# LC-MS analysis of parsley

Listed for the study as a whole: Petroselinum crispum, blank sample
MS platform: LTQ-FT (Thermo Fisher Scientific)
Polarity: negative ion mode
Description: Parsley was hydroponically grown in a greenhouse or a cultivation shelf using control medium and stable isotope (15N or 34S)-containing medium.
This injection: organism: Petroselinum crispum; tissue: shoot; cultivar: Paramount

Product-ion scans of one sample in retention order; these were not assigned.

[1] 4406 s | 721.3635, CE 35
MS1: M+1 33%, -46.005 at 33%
391.2187 [0.062]
397.1284 [0.049]
398.3769 [0.072]
451.1927 [0.027]
469.1114 [0.027]
470.2858 [0.029]
471.4636 [0.027]
675.0581 [0.198]
676.2278 [1.000]
704.5112 [0.027]

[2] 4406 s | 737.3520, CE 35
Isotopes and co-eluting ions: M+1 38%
251.1644 [1.000]
252.1466 [0.413]
279.3224 [0.294]
280.0688 [0.075]
383.1940 [0.079]
401.1660 [0.048]
419.3108 [0.068]
426.4883 [0.038]
429.1263 [0.062]
456.1439 [0.042]
485.4915 [0.049]
486.1931 [0.068]
525.3454 [0.058]
559.9917 [0.066]
563.9805 [0.099]
587.2647 [0.062]
588.2215 [0.065]
594.1315 [0.053]
612.1660 [0.068]
613.9271 [0.097]
630.9863 [0.181]
634.5421 [0.082]
649.3211 [0.096]
678.2151 [0.056]
679.3151 [0.124]
694.7006 [0.169]
696.3517 [0.065]
719.9052 [0.116]

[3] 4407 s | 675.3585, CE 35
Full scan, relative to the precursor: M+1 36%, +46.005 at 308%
235.1108 [0.068]
277.2718 [0.053]
287.0718 [0.047]
305.1980 [0.049]
397.2516 [1.000]
415.2657 [0.349]

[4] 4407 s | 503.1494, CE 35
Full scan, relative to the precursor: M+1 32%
153.1778 [0.196]
176.9744 [0.206]
230.9917 [0.076]
250.9812 [0.705]
276.8030 [0.089]
281.0947 [0.142]
287.2836 [0.391]
299.3406 [0.807]
323.3493 [0.110]
375.3225 [0.277]
413.1576 [0.120]
427.3495 [0.207]
428.7652 [0.458]
436.9365 [0.598]
438.0622 [0.109]
441.3885 [0.814]
445.4841 [0.489]
449.5262 [0.240]
455.0929 [0.174]
456.9630 [0.361]
457.7670 [0.436]
458.7080 [0.239]
460.4169 [0.385]
484.6682 [1.000]
485.3690 [0.480]
489.3217 [0.097]

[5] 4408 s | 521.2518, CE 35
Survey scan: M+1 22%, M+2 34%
161.0344 [0.083]
167.0216 [0.141]
351.1718 [0.234]
359.1364 [0.544]
377.0648 [0.167]
387.3232 [0.066]
394.0319 [0.108]
405.2652 [0.151]
429.3218 [0.216]
447.4575 [0.514]
459.1367 [0.141]
466.1973 [0.108]
475.3090 [0.256]
476.5787 [0.432]
485.4743 [0.328]
493.4118 [0.395]
502.3267 [0.241]
503.4211 [1.000]
504.2033 [0.158]
504.8906 [0.100]

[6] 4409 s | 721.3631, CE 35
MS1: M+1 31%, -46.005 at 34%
391.1422 [0.050]
397.0852 [0.106]
398.1440 [0.107]
425.9949 [0.021]
431.3001 [0.022]
442.3993 [0.031]
460.3468 [0.026]
469.2999 [0.204]
470.1769 [0.146]
471.2693 [0.030]
485.2964 [0.034]
534.5844 [0.026]
588.4873 [0.088]
607.4838 [0.032]
625.5208 [0.048]
626.6348 [0.035]
675.1619 [0.553]
676.1204 [1.000]
703.3102 [0.025]

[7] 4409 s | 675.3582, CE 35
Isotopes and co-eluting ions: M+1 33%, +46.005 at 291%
235.1290 [0.052]
287.1769 [0.040]
305.2540 [0.079]
397.1674 [1.000]
415.1564 [0.413]

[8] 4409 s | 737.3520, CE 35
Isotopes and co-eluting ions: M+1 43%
212.9170 [0.048]
251.0501 [1.000]
252.1129 [0.560]
279.3439 [0.143]
280.2372 [0.159]
391.1664 [0.083]
401.1558 [0.070]
411.2269 [0.066]
433.4219 [0.130]
443.1957 [0.052]
458.4951 [0.060]
474.2424 [0.123]
481.4654 [0.211]
486.1829 [0.227]
488.1563 [0.115]
588.1979 [0.107]
630.9288 [0.185]
634.0368 [0.114]
636.8498 [0.048]
661.2057 [0.118]
664.1451 [0.061]
670.2444 [0.059]
676.2944 [0.055]
677.9633 [0.222]
685.6868 [0.217]
694.2768 [0.178]
696.4401 [0.087]
720.4880 [0.101]

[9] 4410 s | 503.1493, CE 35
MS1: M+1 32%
179.0430 [0.223]
243.1806 [0.263]
250.8070 [0.255]
294.9913 [0.201]
297.9863 [0.197]
299.0162 [0.310]
356.3522 [0.097]
375.2017 [0.261]
393.3067 [0.224]
402.1014 [0.145]
411.2210 [0.174]
417.0992 [0.262]
429.4791 [0.205]
431.3848 [0.194]
432.4784 [0.204]
437.3647 [0.759]
441.6636 [0.336]
442.2652 [0.184]
442.9645 [0.184]
457.4084 [0.129]
458.7387 [0.618]
462.8353 [0.505]
473.0570 [0.242]
484.8809 [0.450]
485.4861 [1.000]
488.4252 [0.146]

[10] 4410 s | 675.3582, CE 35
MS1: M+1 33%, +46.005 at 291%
235.1086 [0.077]
277.3297 [0.072]
287.1308 [0.042]
305.1292 [0.040]
306.2366 [0.022]
397.1763 [1.000]
398.1760 [0.421]
415.2207 [0.334]
416.2577 [0.220]

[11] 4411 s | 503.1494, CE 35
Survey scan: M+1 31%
251.1743 [1.000]
259.0666 [0.089]
289.0315 [0.075]
298.1734 [0.061]
306.2082 [0.157]
331.3760 [0.137]
341.1958 [0.490]
374.9968 [0.177]
387.4070 [0.164]
398.3064 [0.095]
411.2913 [0.109]
415.3527 [0.096]
427.5092 [0.089]
429.8724 [0.177]
441.2329 [0.123]
457.5047 [0.198]
471.4748 [0.102]
475.2798 [0.061]
484.4691 [0.109]
485.4277 [0.598]
488.2541 [0.116]
489.2599 [0.293]

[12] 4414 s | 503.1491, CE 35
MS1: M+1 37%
251.0624 [0.889]
261.2968 [0.205]
301.0782 [0.195]
304.2752 [0.251]
323.9803 [0.297]
329.1481 [0.114]
342.2441 [0.515]
348.2148 [0.129]
360.4118 [0.137]
371.6532 [0.194]
375.1502 [0.251]
385.9483 [0.217]
391.0868 [0.183]
400.1674 [0.206]
409.7277 [0.244]
414.1761 [0.137]
418.9770 [0.300]
435.7720 [0.605]
436.4860 [0.695]
441.0701 [0.234]
458.3772 [0.217]
461.1288 [0.275]
463.0953 [0.241]
468.2942 [0.263]
471.3519 [0.240]
485.4304 [0.694]
486.6994 [1.000]
490.5344 [0.252]

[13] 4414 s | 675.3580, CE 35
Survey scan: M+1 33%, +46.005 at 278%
235.1054 [0.103]
253.2305 [0.023]
277.2000 [0.030]
287.1503 [0.033]
305.0989 [0.052]
306.1797 [0.031]
397.1622 [1.000]
398.1496 [0.515]
415.1899 [0.351]
416.1839 [0.215]

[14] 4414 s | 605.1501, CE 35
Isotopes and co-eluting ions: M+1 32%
269.0721 [1.000]
311.1269 [0.042]
443.2222 [0.060]
455.1228 [0.024]
473.1619 [0.296]
545.2673 [0.271]
561.2546 [0.026]
563.1531 [0.594]

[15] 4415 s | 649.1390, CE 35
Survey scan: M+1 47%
397.0098 [0.073]
398.0954 [0.024]
558.0884 [0.124]
559.2287 [0.138]
603.0765 [0.023]
603.8469 [0.025]
605.2062 [1.000]

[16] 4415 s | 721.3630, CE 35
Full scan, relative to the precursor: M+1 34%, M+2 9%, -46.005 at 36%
256.2074 [0.039]
279.2155 [0.025]
285.2640 [0.054]
309.0437 [0.021]
392.7599 [0.093]
393.3898 [0.075]
397.2397 [0.042]
398.1616 [0.048]
399.1176 [0.136]
470.3330 [0.037]
471.4007 [0.060]
480.1705 [0.039]
525.4719 [0.026]
588.6575 [0.038]
592.7252 [0.103]
593.4114 [0.023]
632.7375 [0.028]
675.4183 [0.080]
676.2713 [0.091]
677.1970 [1.000]
679.1121 [0.079]
705.4660 [0.033]

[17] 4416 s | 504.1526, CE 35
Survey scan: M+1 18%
142.9881 [0.056]
178.8332 [0.096]
221.1942 [0.055]
251.1153 [1.000]
252.2358 [0.461]
279.2341 [0.117]
317.1788 [0.067]
341.2261 [0.078]
375.4299 [0.072]
386.2253 [0.079]
401.7892 [0.122]
413.1825 [0.061]
416.0227 [0.056]
435.7797 [0.268]
436.4126 [0.066]
441.2469 [0.083]
443.0368 [0.055]
457.9334 [0.560]
460.0081 [0.394]
468.2279 [0.273]
474.2883 [0.044]
485.8867 [0.128]

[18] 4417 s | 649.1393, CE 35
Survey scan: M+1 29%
252.0537 [0.020]
353.1913 [0.069]
354.1011 [0.036]
396.9827 [0.058]
398.0735 [0.055]
553.5960 [0.024]
559.0486 [0.438]
594.2344 [0.021]
604.3420 [0.062]
605.2698 [1.000]
631.3381 [0.022]

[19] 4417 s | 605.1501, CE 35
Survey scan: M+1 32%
269.0245 [1.000]
311.1420 [0.044]
443.2386 [0.043]
473.1108 [0.314]
545.2249 [0.338]
561.1904 [0.098]
563.2512 [0.618]

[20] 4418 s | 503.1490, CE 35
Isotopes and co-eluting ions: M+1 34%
224.2126 [0.062]
243.3079 [0.094]
251.1681 [0.518]
251.9773 [1.000]
273.0598 [0.072]
279.3439 [0.566]
299.3740 [0.053]
323.9264 [0.048]
356.2649 [0.071]
368.8009 [0.128]
371.3078 [0.049]
384.1962 [0.097]
386.0713 [0.062]
397.6983 [0.089]
403.3228 [0.079]
418.4499 [0.106]
441.4866 [0.212]
442.1819 [0.066]
444.1891 [0.128]
455.2550 [0.129]
458.0692 [0.088]
460.0587 [0.085]
476.1494 [0.086]
485.9809 [0.275]
487.0248 [0.097]
489.3213 [0.334]
490.1051 [0.053]

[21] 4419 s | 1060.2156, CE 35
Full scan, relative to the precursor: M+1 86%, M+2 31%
809.1316 [1.000]

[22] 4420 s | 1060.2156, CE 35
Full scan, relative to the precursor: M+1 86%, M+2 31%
809.1683 [0.816]
810.1396 [1.000]

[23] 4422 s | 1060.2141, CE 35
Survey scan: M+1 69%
809.1039 [1.000]

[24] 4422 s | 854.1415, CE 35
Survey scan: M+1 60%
558.1276 [0.334]
559.2542 [0.302]
603.0357 [0.689]
809.1625 [1.000]
810.1140 [0.041]

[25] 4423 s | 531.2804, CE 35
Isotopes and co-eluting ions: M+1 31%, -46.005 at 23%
249.2390 [0.710]
253.1423 [0.133]
485.0645 [1.000]

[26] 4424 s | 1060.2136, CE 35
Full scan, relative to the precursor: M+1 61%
808.4750 [0.080]
809.1794 [1.000]

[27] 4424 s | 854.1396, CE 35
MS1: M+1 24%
558.1262 [0.418]
559.1611 [0.363]
602.4869 [0.048]
603.1030 [0.649]
809.1396 [1.000]
810.2124 [0.050]

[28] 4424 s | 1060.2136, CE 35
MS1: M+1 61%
809.1088 [0.601]
810.1531 [1.000]

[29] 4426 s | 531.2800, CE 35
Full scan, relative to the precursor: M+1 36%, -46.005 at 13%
249.1567 [1.000]
253.1737 [0.157]
269.0061 [0.021]
281.1351 [0.047]
330.9172 [0.030]
381.0489 [0.026]
484.4543 [0.143]
485.2101 [0.913]

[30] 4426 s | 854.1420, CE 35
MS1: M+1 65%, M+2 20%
558.0869 [0.427]
559.1379 [0.373]
603.0751 [0.746]
809.1873 [1.000]
810.1600 [0.027]

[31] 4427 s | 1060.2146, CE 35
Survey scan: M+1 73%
809.2042 [0.661]
810.2096 [1.000]

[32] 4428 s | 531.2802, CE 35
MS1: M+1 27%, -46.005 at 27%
235.0223 [0.037]
249.2973 [0.700]
253.1119 [0.151]
280.9539 [0.068]
331.1741 [0.027]
485.0972 [1.000]

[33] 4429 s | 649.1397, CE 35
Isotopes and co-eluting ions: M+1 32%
281.2514 [0.024]
300.9890 [0.030]
327.2807 [0.056]
337.3608 [0.067]
354.2816 [0.024]
374.2100 [0.033]
398.1977 [0.062]
405.1786 [0.027]
414.2464 [0.046]
426.2411 [0.075]
435.2853 [0.022]
480.2716 [0.041]
512.0521 [0.029]
551.7892 [0.025]
557.7671 [0.046]
560.1282 [0.282]
565.5638 [0.081]
570.3185 [0.030]
587.2558 [0.059]
604.3714 [0.081]
605.6483 [0.091]
606.2930 [1.000]
607.2208 [0.035]
629.3425 [0.032]
630.2466 [0.025]
631.4101 [0.036]
632.2446 [0.220]
636.2333 [0.021]

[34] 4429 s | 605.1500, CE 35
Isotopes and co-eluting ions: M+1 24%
269.0549 [0.786]
270.0691 [0.806]
312.1624 [0.042]
443.8488 [0.111]
456.0223 [0.038]
473.2188 [0.135]
474.1544 [0.326]
545.3347 [0.099]
546.1789 [0.432]
562.3499 [0.051]
563.2800 [0.132]
564.1697 [1.000]
565.3085 [0.028]
582.4166 [0.031]

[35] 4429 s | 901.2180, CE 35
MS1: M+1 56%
268.9998 [0.156]
535.5535 [0.272]
574.3488 [0.141]
578.6750 [0.501]
606.9773 [0.364]
615.1537 [0.191]
643.3387 [0.346]
648.4298 [1.000]
649.2950 [0.477]
703.3817 [0.229]
769.1615 [0.119]
770.1289 [0.117]
777.5533 [0.321]
779.4234 [0.277]
783.3333 [0.277]
789.5139 [0.094]
792.7020 [0.272]
801.6867 [0.130]
839.8015 [0.152]
854.3576 [0.428]
857.2485 [0.800]
858.5894 [0.166]
883.0732 [0.214]

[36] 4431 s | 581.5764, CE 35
168.9039 [0.127]
177.1832 [0.074]
212.9904 [0.070]
268.8151 [0.067]
281.0912 [0.442]
287.2552 [0.097]
330.9901 [0.471]
381.3086 [0.386]
387.2825 [0.082]
433.6586 [0.107]
435.2770 [0.097]
461.3869 [0.204]
469.5439 [0.126]
490.2068 [0.145]
492.8632 [0.071]
493.5877 [0.298]
501.3850 [0.145]
507.3861 [0.155]
515.7902 [0.104]
519.3553 [0.119]
523.2981 [0.096]
526.6191 [0.048]
535.0797 [0.398]
537.3735 [1.000]
538.3831 [0.325]
561.2612 [0.124]
563.4108 [0.311]
564.7335 [0.123]

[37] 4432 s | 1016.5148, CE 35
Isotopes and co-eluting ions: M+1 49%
306.2776 [0.147]
308.0642 [1.000]
397.4674 [0.030]
474.3534 [0.030]
634.4412 [0.087]
680.4689 [0.027]
686.0681 [0.129]
692.3058 [0.044]
762.9500 [0.089]
765.8494 [0.058]
827.6929 [0.115]
836.3447 [0.053]
870.6454 [0.073]
885.8020 [0.061]
911.4762 [0.027]
929.3954 [0.615]
954.6603 [0.123]
972.1011 [0.072]
994.8298 [0.064]
998.3362 [0.554]

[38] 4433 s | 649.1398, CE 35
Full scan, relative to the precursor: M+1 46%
278.9641 [0.026]
280.0899 [0.060]
391.3653 [0.039]
393.4163 [0.024]
396.9460 [0.046]
399.0499 [0.060]
405.2418 [0.075]
414.2444 [0.086]
415.0594 [0.042]
454.4824 [0.025]
460.2372 [0.038]
474.4930 [0.040]
483.1684 [0.029]
510.5262 [0.045]
519.2540 [0.039]
533.4557 [0.046]
557.2182 [0.026]
560.2217 [0.081]
603.4191 [0.042]
604.0311 [0.030]
605.0441 [0.137]
606.1895 [1.000]
607.2177 [0.036]
608.2598 [0.026]
611.8980 [0.036]
613.1834 [0.060]
627.3483 [0.033]
632.5162 [0.120]

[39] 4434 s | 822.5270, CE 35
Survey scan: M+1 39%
277.1084 [0.034]
762.4570 [1.000]

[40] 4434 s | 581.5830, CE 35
251.0539 [0.058]
269.0168 [0.109]
281.0233 [0.539]
318.6977 [0.070]
331.0897 [1.000]
356.6721 [0.058]
361.3932 [0.108]
381.0414 [0.271]
384.1219 [0.137]
405.3004 [0.116]
430.9149 [0.135]
480.9810 [0.074]
489.2086 [0.324]
493.4719 [0.050]
494.3734 [0.082]
505.2166 [0.109]
507.3915 [0.364]
508.3648 [0.092]
513.0924 [0.156]
513.8192 [0.059]
521.5311 [0.315]
523.2756 [0.203]
534.8085 [0.135]
535.7878 [0.197]
537.3979 [0.522]
559.0866 [0.259]
563.7083 [0.340]
567.3521 [0.078]

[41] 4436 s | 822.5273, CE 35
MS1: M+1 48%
762.4133 [1.000]

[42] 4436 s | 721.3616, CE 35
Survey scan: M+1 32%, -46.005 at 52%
251.1505 [0.023]
329.0024 [0.036]
331.1266 [0.023]
352.8538 [0.043]
397.2684 [0.070]
451.6866 [0.071]
469.3768 [0.223]
470.6832 [0.030]
483.5809 [0.279]
484.5425 [0.099]
491.3889 [0.032]
523.0421 [0.051]
569.7635 [0.069]
593.0362 [0.075]
601.9305 [0.052]
605.2093 [0.215]
612.9748 [0.087]
649.6287 [0.036]
657.4638 [0.049]
658.7935 [0.023]
672.8796 [0.028]
675.1378 [1.000]
675.8276 [0.025]
677.4689 [0.058]
685.1078 [0.032]
693.4280 [0.043]
700.8000 [0.060]
703.2580 [0.199]

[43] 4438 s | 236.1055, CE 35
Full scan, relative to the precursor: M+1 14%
192.0707 [1.000]
207.1738 [0.024]
208.0042 [0.033]
218.0660 [0.970]

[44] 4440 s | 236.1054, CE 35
192.1619 [0.996]
207.1830 [0.026]
217.9981 [1.000]

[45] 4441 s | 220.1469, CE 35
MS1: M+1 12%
205.0671 [1.000]

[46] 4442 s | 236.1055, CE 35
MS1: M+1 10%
192.1416 [1.000]
207.1086 [0.031]
217.0182 [0.024]
218.1972 [0.790]

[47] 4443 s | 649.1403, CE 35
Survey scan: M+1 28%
279.0601 [0.089]
300.9803 [0.020]
313.1036 [0.025]
314.3639 [0.028]
347.3110 [0.031]
405.7278 [0.029]
414.1201 [0.051]
520.4253 [0.058]
560.8792 [0.035]
564.4891 [0.037]
565.7289 [0.022]
569.2756 [0.025]
577.4695 [0.021]
578.5073 [0.038]
588.1957 [0.025]
599.6263 [0.029]
604.3088 [0.133]
606.1437 [1.000]
629.8238 [0.066]
631.4011 [0.062]
633.4442 [0.029]

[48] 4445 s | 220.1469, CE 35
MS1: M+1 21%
205.0992 [1.000]

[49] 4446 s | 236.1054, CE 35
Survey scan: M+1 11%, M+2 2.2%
192.0703 [0.212]
193.0816 [1.000]
218.0916 [0.152]
219.1802 [0.525]

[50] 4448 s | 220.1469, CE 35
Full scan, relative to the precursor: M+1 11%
205.0808 [1.000]

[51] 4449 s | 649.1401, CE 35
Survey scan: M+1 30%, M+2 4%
251.1245 [0.021]
564.3284 [0.024]
574.9835 [0.027]
605.1619 [1.000]
606.2237 [0.026]
631.1427 [0.027]
